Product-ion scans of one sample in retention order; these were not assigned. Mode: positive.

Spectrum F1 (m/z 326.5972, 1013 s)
Intense, >33%: 186.2200
Faint, <8%: 158.8909 192.9906 281.0403 291.2718 307.2650

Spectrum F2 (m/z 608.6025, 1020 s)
Intense, >33%: 355.0216 547.2955
Moderate, 8-33%: 268.9785 285.0082 360.8754 371.0222 393.2004 433.2094 437.2011 461.3183 462.1249 463.3080 519.4612 523.3036 545.5441 546.9333 550.7675 551.2843 563.3893 567.0640 571.6160 590.3898

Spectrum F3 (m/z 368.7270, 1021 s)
Intense, >33%: 324.3307
Moderate, 8-33%: 325.3136
Faint, <8%: 171.2094 191.0783 200.7918 212.1156 229.1781 256.2405 268.1271 273.1157 300.8173 323.1729 340.2094 349.2198 351.2828 353.9146

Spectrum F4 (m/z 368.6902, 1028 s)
Intense, >33%: 324.3452
Moderate, 8-33%: 325.2797 351.2027
Faint, <8%: 133.1258 213.1989 219.2544 275.2095 301.7750 309.0412 310.0638 323.2719 336.6781 340.6779 348.1155 352.4104

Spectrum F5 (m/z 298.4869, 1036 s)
Intense, >33%: 138.9600 147.9906 180.0026 250.7706 252.7635 254.7630 256.2554 279.8372 280.0506 280.2684 281.1600
Moderate, 8-33%: 203.9903 263.1150 270.2404

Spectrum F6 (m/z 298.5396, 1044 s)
Intense, >33%: 252.7974 270.2887 279.9602
Moderate, 8-33%: 125.0221 145.0219 180.0424 187.1466 191.1468 201.2093 202.9594 219.1779 226.0835 242.2215 252.1378 253.1108 256.0859 256.8028 262.0330 279.1811 280.1303 281.0911 292.7407

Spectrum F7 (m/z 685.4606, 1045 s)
Intense, >33%: 429.0136 430.0039 683.4744
Moderate, 8-33%: 355.0466 356.0769 431.0201 511.2482 515.3661 639.4625 640.2218 641.1915 665.3991 666.6411 680.4018 681.5309
Faint, <8%: 268.9665 513.3346 536.4235 645.2784 667.6158 668.3466 669.4131

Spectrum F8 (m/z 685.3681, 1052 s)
Intense, >33%: 429.0327 430.0211
Moderate, 8-33%: 355.0071 356.0049 431.0162 640.3047 666.5634 683.3929
Faint, <8%: 268.9051 324.9673 358.8818 359.9679 360.9019 361.9949 374.9855 515.3312 639.2397 640.0154 641.2991 667.5048 668.3013 675.4543

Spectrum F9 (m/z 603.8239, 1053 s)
Intense, >33%: 265.1676 269.1951 417.1107 432.2045 437.1749 454.7198 457.0586 474.2095 513.3359 517.3643 556.2915 557.3138 558.2128 561.1637 562.8416 585.1605 585.4822 586.3021 587.2640
Moderate, 8-33%: 529.3414 584.3033 592.8658

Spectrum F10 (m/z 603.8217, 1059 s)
Intense, >33%: 247.2055 265.2330 561.8179 584.3802 585.1835
Moderate, 8-33%: 266.2517 275.1386 283.2886 512.0851 517.3046 529.4265 557.1649 558.6236 559.2045 562.5193 580.5490 582.3711 585.4002 586.3284 594.1978 595.8865 596.6803

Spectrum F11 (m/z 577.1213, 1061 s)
Intense, >33%: 531.2617 575.3228
Moderate, 8-33%: 532.2825 534.2463 535.2654 557.4806 558.4806 559.3477 574.8896
Faint, <8%: 263.2076 311.0531 529.4131 536.0209 536.3537 553.4938 554.2712 554.9164 555.9458 556.7346 557.1112 560.2258 565.9482

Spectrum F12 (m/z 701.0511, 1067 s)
Intense, >33%: 682.6500 683.6154
Moderate, 8-33%: 664.6246 684.6307
Faint, <8%: 282.3371 646.6038 665.4031 665.6744

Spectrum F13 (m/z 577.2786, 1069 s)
Intense, >33%: 575.3966
Moderate, 8-33%: 239.1628 265.3023 331.0850 405.2516 478.1683 479.1814 485.4600 531.0967 531.8517 533.2859 535.1535 543.3132 544.5530 549.0240 549.5090 555.6141 556.3668 557.4968 557.8002 559.3221 560.2670

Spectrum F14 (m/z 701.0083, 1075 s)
Intense, >33%: 682.6412 683.5690
Moderate, 8-33%: 664.5991 684.5755
Faint, <8%: 400.4057 646.5783 665.5792 683.0753

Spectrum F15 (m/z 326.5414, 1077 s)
Intense, >33%: 186.1893 304.6668
Moderate, 8-33%: 100.0455 107.1468 131.1468 194.9908 225.1467 227.2418 243.2399 252.9594 271.2095 280.1154 281.1821 282.1776 303.7708 304.1485 308.0546 308.7797 310.3049 311.1736 322.8687 325.0223

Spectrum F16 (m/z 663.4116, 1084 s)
Intense, >33%: 551.2570 607.2863 608.3124
Moderate, 8-33%: 495.2484 543.3101 544.2786 549.3059 552.3278 647.3580
Faint, <8%: 336.1666 382.0218 448.0218 496.2485 604.6959 618.1686 621.5702 642.9400 644.6452 652.6407 653.4228 653.7875 661.4755

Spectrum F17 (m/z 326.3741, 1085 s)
Intense, >33%: 129.0532 153.1468 204.2091 229.8656 242.1159 263.1157 279.1834 280.1021 283.9660 284.9084 289.1471 294.7741 299.8553 301.7093 305.0403 307.9536 309.0262
Moderate, 8-33%: 155.1772 249.8665 278.9279 308.7726

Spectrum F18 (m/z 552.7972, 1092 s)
Intense, >33%: 361.8915
Moderate, 8-33%: 359.8871 362.8914 455.2487 489.7522 491.0449 491.2723 491.8382 492.2639 492.9211 493.3878 494.9810 495.3809 496.0467 523.6530 523.8843
Faint, <8%: 471.6905 473.3311 473.7958 512.1407 522.9276 523.2515

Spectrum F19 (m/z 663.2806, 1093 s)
Intense, >33%: 543.2924 544.3229 551.2713 607.2805 608.2812
Moderate, 8-33%: 337.2076 495.2527 496.3116 550.2536 552.2432 564.7652 569.7386 590.4280 605.1388 640.4708 644.9755 647.2648
Faint, <8%: 549.2723 562.7167 605.4681 646.6698 649.5549

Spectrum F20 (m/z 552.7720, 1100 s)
Intense, >33%: 361.9007
Moderate, 8-33%: 359.8880 362.8962 455.2433 471.6522 473.2544 475.4880 490.0457 490.9396 491.2784 491.5273 491.9763 492.2042 492.4847 492.7608 493.0230 523.5592
Faint, <8%: 472.7247 474.3696 493.1899 495.4952 522.6642

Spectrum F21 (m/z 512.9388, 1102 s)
Intense, >33%: 455.2547 473.0186 474.6831 482.7008 484.6898 485.9511 486.2713 486.7031 487.7926 489.6560 490.9771 491.3699 491.7989 492.0469 492.6899 494.0193 494.5882 494.9664 495.9578 496.2331 499.5143 505.5332

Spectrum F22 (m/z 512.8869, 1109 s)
Intense, >33%: 471.6699 472.7578 473.1749 474.8700 484.7277 485.2483 485.8467 486.4214 489.4851 491.1682 491.8080 492.2497 492.5784 492.9758 493.8148 494.0286 495.2996 495.8960 504.1342 504.6629 505.1973 506.3027

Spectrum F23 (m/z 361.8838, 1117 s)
Intense, >33%: 199.9783 261.9517 289.8821
Moderate, 8-33%: 172.0355 173.0108 217.9817 218.8534 262.9445 287.0263 290.7818 304.9177 317.8557 335.1332 336.8040 340.2330 342.2622 343.9875 358.3353 360.2951
Faint, <8%: 288.8601 309.1441 315.1187

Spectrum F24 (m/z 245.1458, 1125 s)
Intense, >33%: 172.9948
Moderate, 8-33%: 120.1536 174.0173 201.0221
Faint, <8%: 115.9281 119.1464 137.1145 144.0667 152.9593 198.8340 204.8819 213.8656 217.1100 221.7820 223.8657 225.0217 225.8351 226.1095 226.8711 228.9906 231.1816

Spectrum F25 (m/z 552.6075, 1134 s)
Intense, >33%: 361.8781
Moderate, 8-33%: 362.8619 472.6931 474.2496 475.0100 489.5603 489.9457 490.5482 490.8722 491.4607 491.7496 492.3412 492.6662 493.0261 493.7917 501.6704 523.0092 523.4053 523.8698
Faint, <8%: 473.5190 496.4133 506.2364

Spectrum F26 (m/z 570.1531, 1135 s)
Intense, >33%: 361.8866 495.7452 510.6986 512.6927 552.7269
Moderate, 8-33%: 340.9596 417.4281 496.5743 511.7395 515.4512 525.5742 529.8891 531.2184 531.4868 531.7549 532.0477 532.3856 533.4337 534.4921 545.9489 548.1304 551.8631

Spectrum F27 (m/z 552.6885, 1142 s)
Intense, >33%: 361.8717
Moderate, 8-33%: 362.8527 455.2333 472.9255 473.8130 474.1176 474.9465 491.0074 492.1543 492.4686 492.6637 493.1390 494.1777 494.8030 496.5343 523.4062 527.1903
Faint, <8%: 477.2155 491.8573 495.1368 498.1880 523.0161

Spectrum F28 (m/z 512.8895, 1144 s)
Intense, >33%: 472.0544 473.0273 474.4904 484.7092 487.7215 490.5655 494.7585 495.0934 501.7122 509.7723
Moderate, 8-33%: 471.1782 476.2722 485.7648 491.3034 493.9036 494.0432 496.2013 496.4977 503.8051 504.3560 505.3091 506.0529

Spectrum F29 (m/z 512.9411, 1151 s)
Intense, >33%: 471.8605 479.9505 485.4622 486.1311 486.4926 489.2358 490.9293 491.9110 493.1807 493.9338 494.1326 494.8454 495.0397 495.4348 495.7461 496.3332 497.0648 501.4454 503.3072 504.5938 505.8310 509.4923

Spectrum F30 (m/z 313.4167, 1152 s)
Intense, >33%: 117.0852 171.1783 187.0842 214.1780 227.1462 239.1587 257.1437 267.1838 295.1787 295.9453
Moderate, 8-33%: 133.1445 139.0698 159.0830 165.1782 197.2081 258.3167 284.1747 291.7088 299.2399
Faint, <8%: 164.0493 258.1484

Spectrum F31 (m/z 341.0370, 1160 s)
Intense, >33%: 122.9905 311.7453 322.2072 338.8663
Moderate, 8-33%: 109.1148 173.2097 206.1457 285.3315 313.1613 329.9278 337.7093
Faint, <8%: 163.1760 231.0837 247.1115 297.2805 304.2362 312.3018 315.0197

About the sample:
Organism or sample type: Fungi
Mass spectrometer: amaZon X
Preparation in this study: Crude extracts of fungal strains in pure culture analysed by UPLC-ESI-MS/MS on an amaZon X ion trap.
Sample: material: crude extract of pure fungal culture; method: UPLC-ESI-MS/MS, amaZon X; setting: root endosphere isolate
Project: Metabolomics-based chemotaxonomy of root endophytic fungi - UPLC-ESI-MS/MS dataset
